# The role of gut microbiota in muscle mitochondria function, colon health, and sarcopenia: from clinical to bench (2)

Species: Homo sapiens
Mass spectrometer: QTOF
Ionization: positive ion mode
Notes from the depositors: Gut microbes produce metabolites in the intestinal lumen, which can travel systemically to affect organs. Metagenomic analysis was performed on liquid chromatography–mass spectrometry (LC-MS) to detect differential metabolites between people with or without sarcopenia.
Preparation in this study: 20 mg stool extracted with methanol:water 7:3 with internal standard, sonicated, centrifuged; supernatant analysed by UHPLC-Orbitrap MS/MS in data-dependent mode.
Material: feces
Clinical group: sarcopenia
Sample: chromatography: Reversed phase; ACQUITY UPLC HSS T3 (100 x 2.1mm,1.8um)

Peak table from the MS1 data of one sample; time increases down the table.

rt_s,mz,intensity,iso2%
78,135.1,9.1e2,-
78,107.1,5.2e2,-
78,192.0,4.9e2,-
78,110.0,4.7e2,-
78,208.1,3.7e2,-
78,327.0,3.4e2,-
78,302.2,3.3e2,-
78,226.1,1.5e3,-
78,74.1,1.1e3,-
78,101.0,9.1e2,-
78,173.2,7.0e2,-
78,151.1,6.8e2,-
78,312.1,5.1e2,-
78,282.1,4.1e2,-
78,119.1,3.4e2,-
78,81.1,3.2e2,-
78,123.0,2.6e2,-
79,284.1,1.7e3,-
79,241.2,1.5e3,-
79,160.0,7.1e2,-
79,138.1,6.2e2,-
79,156.1,4.4e2,-
79,259.0,4.4e2,-
79,306.1,4.3e2,-
79,146.2,3.4e2,-
79,77.0,3.1e2,-
79,203.1,8.6e2,-
79,141.0,6.8e2,-
79,212.1,6.2e2,-
79,311.1,3.1e2,-
79,322.1,3.0e2,-
80,201.2,4.1e2,-
80,98.0,1.0e3,-
80,185.1,7.9e2,-
80,240.1,5.3e2,-
80,335.0,3.7e2,-
80,156.1,3.5e2,-
80,140.0,3.3e2,-
81,115.1,7.2e2,-
81,51.5,3.7e2,-
81,70.1,9.0e2,-
81,141.0,7.3e2,-
81,84.1,6.8e2,-
81,124.1,4.5e2,-
81,195.1,3.3e2,-
81,114.1,3.0e2,-
81,186.0,2.9e2,-
82,136.1,1.2e3,-
82,71.0,7.5e2,-
82,158.1,5.5e2,-
82,256.1,4.4e2,-
82,271.1,2.4e2,-
82,98.1,1.3e3,-
82,300.2,4.9e2,-
82,272.1,4.1e2,-
83,126.1,7.3e2,-
83,265.2,4.8e2,-
83,129.0,4.3e2,-
83,210.1,3.2e2,-
83,83.0,1.4e3,-
83,123.0,1.2e3,-
84,258.1,1.3e3,-
84,153.1,7.6e2,-
84,72.1,1.5e3,-
84,150.1,6.0e2,-
84,229.2,4.1e2,-
84,270.2,3.8e2,-
84,188.2,3.6e2,-
85,123.1,1.8e3,-
85,86.1,1.5e3,-
85,296.0,1.1e3,-
85,210.1,1.1e3,-
85,101.0,9.7e2,-
85,267.1,7.1e2,-
85,411.2,6.1e2,-
85,161.1,5.0e2,-
85,130.1,4.8e2,-
85,127.0,4.2e2,-
85,218.2,2.7e2,-
85,253.1,7.7e2,-
86,291.0,1.7e3,-
86,186.1,9.3e2,-
86,119.0,5.6e2,-
86,505.2,4.6e2,-
86,94.0,4.2e2,-
86,307.1,4.2e2,-
86,378.2,4.0e2,-
86,168.1,3.7e2,-
86,166.1,3.2e2,-
86,159.0,9.5e2,-
86,110.0,8.4e2,-
86,527.2,7.8e2,-
86,84.1,7.4e2,-
86,127.0,4.6e2,-
86,310.1,3.2e2,-
86,87.9,3.0e2,-
87,204.1,3.4e2,-
88,71.0,9.0e2,-
88,171.0,8.6e2,-
88,141.0,7.7e2,-
